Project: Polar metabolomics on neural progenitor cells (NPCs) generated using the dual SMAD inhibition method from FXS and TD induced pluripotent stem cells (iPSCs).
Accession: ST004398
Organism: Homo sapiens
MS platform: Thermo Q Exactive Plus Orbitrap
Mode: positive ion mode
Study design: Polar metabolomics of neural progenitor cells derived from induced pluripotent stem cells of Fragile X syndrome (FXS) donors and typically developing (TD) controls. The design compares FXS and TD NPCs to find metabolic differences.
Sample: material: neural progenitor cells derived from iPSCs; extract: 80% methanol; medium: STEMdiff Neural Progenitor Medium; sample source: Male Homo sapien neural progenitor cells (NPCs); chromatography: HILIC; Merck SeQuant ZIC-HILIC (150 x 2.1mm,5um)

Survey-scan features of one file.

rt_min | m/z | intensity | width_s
0.46 | 174.112 | 4.3e4 | 14
0.46 | 186.112 | 4.2e4 | 12
0.48 | 435.167 | 7.0e4 | 14
0.48 | 187.097 | 6.1e4 | 60
0.48 | 180.113 | 5.8e4 | 16
0.48 | 205.108 | 4.4e4 | 23
0.48 | 130.123 | 4.1e4 | 35
0.51 | 168.123 | 4.4e4 | 29
0.53 | 195.113 | 4.7e4 | 20
0.53 | 174.149 | 4.3e4 | 27
0.53 | 123.060 | 3.4e4 | 7
0.55 | 351.162 | 6.8e4 | 16
0.55 | 171.157 | 6.7e4 | 29
0.55 | 130.164 | 4.8e4 | 13
0.55 | 186.185 | 3.5e4 | 7
0.60 | 482.404 | 5.7e4 | 12
0.60 | 193.142 | 4.8e4 | 16
0.60 | 208.133 | 4.3e4 | 30
0.60 | 117.074 | 4.0e4 | 19
0.63 | 113.091 | 4.8e4 | 36
0.63 | 220.118 | 4.6e4 | 37
0.63 | 105.074 | 4.4e4 | 24
0.63 | 408.272 | 4.2e4 | 9
0.63 | 207.138 | 3.6e4 | 10
0.65 | 185.154 | 4.2e4 | 13
0.67 | 94.045 | 4.5e4 | 16
0.70 | 400.887 | 4.4e4 | 40
0.72 | 214.216 | 4.3e4 | 16
0.72 | 147.076 | 3.9e4 | 13
0.75 | 197.154 | 5.3e4 | 43
0.75 | 223.173 | 4.6e4 | 45
0.75 | 153.091 | 4.2e4 | 20
0.75 | 188.129 | 3.0e4 | 16
0.77 | 197.165 | 2.3e5 | 104
0.77 | 131.064 | 8.8e4 | 71
0.77 | 130.154 | 6.4e4 | 43
0.77 | 286.237 | 5.9e4 | 94
0.77 | 154.061 | 5.7e4 | 85
0.77 | 272.269 | 5.4e4 | 10
0.77 | 171.143 | 5.3e4 | 14
0.77 | 206.117 | 5.2e4 | 14
0.77 | 105.111 | 4.5e4 | 14
0.77 | 394.352 | 4.1e4 | 39
0.77 | 176.107 | 3.7e4 | 13
0.79 | 130.164 | 5.5e4 | 19
0.79 | 208.100 | 5.3e4 | 33
0.79 | 168.138 | 5.0e4 | 65
0.79 | 105.034 | 4.7e4 | 27
0.79 | 244.933 | 3.7e4 | 16
0.84 | 404.236 | 5.1e4 | 26
0.84 | 408.272 | 4.9e4 | 19
0.84 | 236.164 | 4.0e4 | 17
0.87 | 322.910 | 6.0e4 | 10
0.87 | 95.024 | 3.2e4 | 16
0.87 | 109.065 | 3.0e4 | 14
0.89 | 78.956 | 6.1e4 | 59
0.89 | 130.164 | 5.6e4 | 17
0.89 | 203.107 | 4.3e4 | 30
0.91 | 145.985 | 8.9e4 | 33
0.91 | 195.113 | 5.4e4 | 56
0.91 | 189.113 | 5.0e4 | 17
0.91 | 218.154 | 5.0e4 | 12
0.91 | 229.235 | 4.7e4 | 17
0.91 | 278.202 | 4.7e4 | 36
0.91 | 173.082 | 4.6e4 | 19
0.91 | 424.363 | 4.5e4 | 16
0.91 | 111.075 | 4.0e4 | 24
0.91 | 161.071 | 3.8e4 | 19
0.91 | 272.222 | 3.7e4 | 9
0.91 | 124.112 | 3.3e4 | 10
0.96 | 113.091 | 5.8e4 | 55
0.96 | 425.214 | 4.6e4 | 55
0.96 | 251.164 | 3.4e4 | 9
0.99 | 115.050 | 4.3e4 | 49
1.01 | 96.081 | 4.5e4 | 42
1.01 | 262.144 | 3.9e4 | 14
1.01 | 193.142 | 3.8e4 | 7
1.01 | 153.091 | 3.4e4 | 9
1.03 | 190.126 | 4.2e4 | 10
1.03 | 82.066 | 3.7e4 | 13
1.03 | 115.070 | 3.4e4 | 9
1.06 | 160.901 | 7.7e4 | 17
1.06 | 135.080 | 4.1e4 | 20
1.06 | 284.961 | 3.8e4 | 7
1.06 | 252.159 | 3.7e4 | 14
1.06 | 214.216 | 3.6e4 | 14
1.08 | 329.159 | 3.9e4 | 23
1.11 | 236.164 | 5.0e4 | 17
1.11 | 199.108 | 4.5e4 | 23
1.11 | 234.918 | 4.4e4 | 7
1.11 | 168.123 | 4.3e4 | 22
1.11 | 212.106 | 4.2e4 | 14
1.11 | 428.275 | 3.9e4 | 13
1.13 | 136.087 | 3.8e5 | 101
1.13 | 149.082 | 2.8e5 | 95
1.13 | 163.098 | 2.7e5 | 92
1.13 | 148.087 | 2.7e5 | 11
1.13 | 149.074 | 2.3e5 | 94
1.13 | 150.103 | 1.5e5 | 65
1.13 | 138.103 | 1.4e5 | 105
